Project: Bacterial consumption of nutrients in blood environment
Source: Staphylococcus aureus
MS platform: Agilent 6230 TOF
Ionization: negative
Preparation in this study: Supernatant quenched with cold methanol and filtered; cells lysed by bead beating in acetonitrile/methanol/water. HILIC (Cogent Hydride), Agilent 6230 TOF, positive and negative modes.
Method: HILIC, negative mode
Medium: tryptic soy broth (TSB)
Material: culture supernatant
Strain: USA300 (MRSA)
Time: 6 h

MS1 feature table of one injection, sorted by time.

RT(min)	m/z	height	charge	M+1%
1.53	337.057	2.2e4	-	-
1.53	272.997	2.0e4	-	-
1.53	229.043	2.0e4	-	-
1.53	450.147	1.5e4	-	-
1.53	403.145	1.4e4	-	-
1.53	414.109	1.4e4	-	-
1.53	213.085	1.1e4	-	-
1.54	194.996	3.9e4	-	-
1.54	387.155	3.3e4	-	-
1.54	669.316	3.1e4	-	-
1.54	398.161	3.0e4	-	-
1.54	477.173	2.9e4	-	-
1.54	703.275	2.6e4	-	-
1.54	207.993	2.5e4	-	-
1.54	735.283	2.5e4	-	-
1.54	733.289	2.2e4	-	-
1.54	190.033	1.9e4	-	-
1.54	567.303	1.6e4	-	-
1.54	380.118	1.5e4	-	-
1.54	94.980	1.5e4	-	-
1.54	232.047	1.5e4	-	-
1.54	664.258	1.5e4	-	-
1.54	319.078	1.4e4	-	-
1.54	546.195	1.4e4	-	-
1.54	415.096	1.4e4	-	-
1.54	306.081	1.3e4	-	-
1.56	110.975	4.9e4	-	-
1.56	461.176	4.5e4	-	-
1.56	768.344	3.8e4	-	-
1.56	342.129	3.6e4	-	-
1.56	262.059	3.4e4	-	-
1.56	113.936	2.2e4	-	-
1.56	151.006	2.1e4	-	-
1.56	592.212	2.1e4	-	-
1.56	311.165	2.0e4	-	-
1.56	1049.039	1.9e4	-	-
1.56	290.094	1.8e4	-	-
1.56	307.107	1.7e4	-	-
1.56	79.957	1.6e4	-	-
1.56	435.152	1.6e4	-	-
1.56	230.061	1.3e4	-	-
1.56	400.090	1.0e4	-	-
1.56	158.041	1.0e4	-	-
1.58	393.143	4.9e4	-	-
1.58	566.185	4.6e4	-	-
1.58	580.200	4.5e4	-	-
1.58	406.138	3.6e4	-	-
1.58	402.152	3.4e4	-	-
1.58	182.997	3.3e4	-	-
1.58	394.123	2.9e4	-	-
1.58	632.256	2.4e4	1	52
1.58	567.199	2.1e4	-	-
1.58	507.170	2.1e4	-	-
1.58	185.992	2.0e4	-	-
1.58	606.230	1.9e4	-	-
1.58	368.102	1.8e4	-	-
1.58	688.271	1.7e4	-	-
1.58	571.245	1.4e4	-	-
1.58	180.007	1.3e4	-	-
1.59	285.071	4.2e4	-	-
1.59	395.114	3.9e4	-	-
1.59	271.085	3.7e4	-	-
1.59	475.194	3.6e4	-	-
1.59	184.017	3.2e4	-	-
1.59	367.093	3.0e4	-	-
1.59	637.222	2.4e4	-	-
1.59	553.289	2.0e4	-	-
1.59	137.972	1.7e4	-	-
1.59	510.179	1.4e4	-	-
1.59	403.064	1.3e4	-	-
1.61	455.031	2.3e4	-	-
1.61	137.969	1.9e4	-	-
1.61	384.101	1.8e4	-	-
1.61	171.005	1.4e4	-	-
1.61	565.179	1.4e4	-	-
1.61	613.157	1.2e4	-	-
1.61	198.026	9.6e3	-	-
1.63	428.097	3.3e4	-	-
1.63	353.055	2.9e4	-	-
1.63	486.104	2.8e4	-	-
1.63	449.137	2.7e4	-	-
1.63	288.977	2.6e4	-	-
1.63	551.153	2.4e4	-	-
1.63	446.095	2.1e4	-	-
1.63	361.043	1.8e4	-	-
1.63	387.067	1.6e4	-	-
1.63	130.956	1.4e4	-	-
1.63	472.098	1.2e4	-	-
1.63	286.068	1.2e4	-	-
1.63	140.931	1.0e4	-	-
1.64	571.134	4.0e4	-	-
1.64	234.973	4.0e4	-	-
1.64	347.031	3.7e4	-	-
1.64	233.946	2.8e4	-	-
1.64	346.012	2.5e4	-	-
1.64	195.992	2.4e4	-	-
1.64	180.838	2.4e4	-	-
1.64	336.992	2.2e4	-	-
1.64	212.910	1.6e4	-	-
1.64	658.166	1.4e4	-	-
1.64	449.056	1.2e4	-	-
1.64	450.054	1.2e4	-	-
1.64	624.227	7.9e3	-	-
1.64	145.923	7.4e3	-	-
1.64	668.238	7.3e3	-	-
1.66	208.952	3.6e4	-	-
1.66	323.061	3.2e4	-	-
1.66	494.099	2.6e4	-	-
1.66	707.264	2.2e4	-	-
1.66	314.904	2.0e4	-	-
1.66	540.200	2.0e4	-	-
1.66	176.934	1.9e4	-	-
1.66	159.964	1.9e4	-	-
1.66	278.988	1.8e4	-	-
1.66	510.858	1.5e4	-	-
1.66	630.816	1.4e4	-	-
1.66	532.839	1.2e4	-	-
1.66	490.122	1.0e4	-	-
1.66	843.248	1.0e4	-	-
1.66	669.207	9.0e3	-	-
1.66	221.032	8.9e3	-	-
1.66	873.314	8.6e3	-	-
1.66	614.207	8.1e3	-	-
1.66	654.228	7.9e3	-	-
1.68	572.989	4.7e4	-	-
1.68	555.177	3.0e4	-	-
1.68	360.035	2.5e4	-	-
1.68	225.084	2.3e4	-	-
1.68	363.104	2.3e4	-	-
1.68	1057.884	2.0e4	-	-
1.68	414.095	1.8e4	-	-
1.68	1017.973	1.6e4	-	-
1.68	543.153	1.5e4	-	-
1.68	656.951	1.4e4	-	-
1.68	670.969	1.2e4	-	-
1.68	203.065	1.2e4	-	-
1.68	776.910	1.2e4	-	-
1.68	790.928	1.1e4	-	-
1.68	837.396	1.0e4	-	-
1.68	245.018	8.6e3	-	-
1.68	1158.994	7.8e3	-	-
1.68	992.267	5.9e3	-	-
1.69	357.007	4.2e4	-	-
1.69	558.974	3.4e4	-	-
1.69	456.114	3.1e4	-	-
1.69	345.044	2.5e4	-	-
1.69	380.041	1.9e4	-	-
1.69	703.227	1.9e4	1	40
1.69	381.059	1.8e4	-	-
1.69	1056.938	1.6e4	-	-
1.69	717.241	1.6e4	-	-
1.69	375.054	1.5e4	-	-
1.69	569.170	1.4e4	-	-
1.69	499.127	1.2e4	-	-
1.69	692.950	1.1e4	-	-
1.69	678.934	9.8e3	-	-
1.69	568.174	9.1e3	-	-
1.69	695.268	8.0e3	-	-
1.69	156.924	7.4e3	-	-
1.69	415.087	7.4e3	-	-
1.71	475.014	2.6e4	-	-
1.71	719.081	2.3e4	-	-
1.71	154.927	2.1e4	-	-
1.71	394.057	2.0e4	-	-
1.71	460.998	1.9e4	-	-
1.71	377.039	1.9e4	-	-
1.71	685.299	1.6e4	-	-
1.71	435.120	1.3e4	-	-
1.71	733.097	1.3e4	-	-
1.71	705.066	1.3e4	-	-
1.71	839.040	1.2e4	-	-
1.71	635.122	1.2e4	-	-
1.71	569.245	9.8e3	-	-
1.71	580.958	7.4e3	-	-
1.73	266.969	2.0e4	-	-
1.73	621.106	1.9e4	-	-
1.73	363.022	1.8e4	-	-
1.73	537.141	1.5e4	-	-
1.73	512.156	1.2e4	-	-
1.73	607.091	1.0e4	-	-
1.73	741.063	8.1e3	-	-
1.74	349.053	4.5e4	-	-
1.74	153.867	3.3e4	-	-
1.74	269.070	3.2e4	-	-
1.74	556.224	3.0e4	-	-
1.74	465.169	2.7e4	-	-
1.74	317.049	2.5e4	-	-
1.74	155.864	2.2e4	-	-
1.74	715.278	2.1e4	-	-
1.74	209.807	2.1e4	-	-
1.74	466.152	2.1e4	-	-
1.74	549.185	2.0e4	-	-
1.74	433.182	1.9e4	-	-
1.74	423.130	1.9e4	-	-
1.74	342.161	1.8e4	-	-
1.74	503.169	1.7e4	-	-
1.74	193.068	1.5e4	-	-
1.74	207.810	1.5e4	-	-
1.74	630.192	1.4e4	-	-
1.76	457.166	4.5e4	-	-
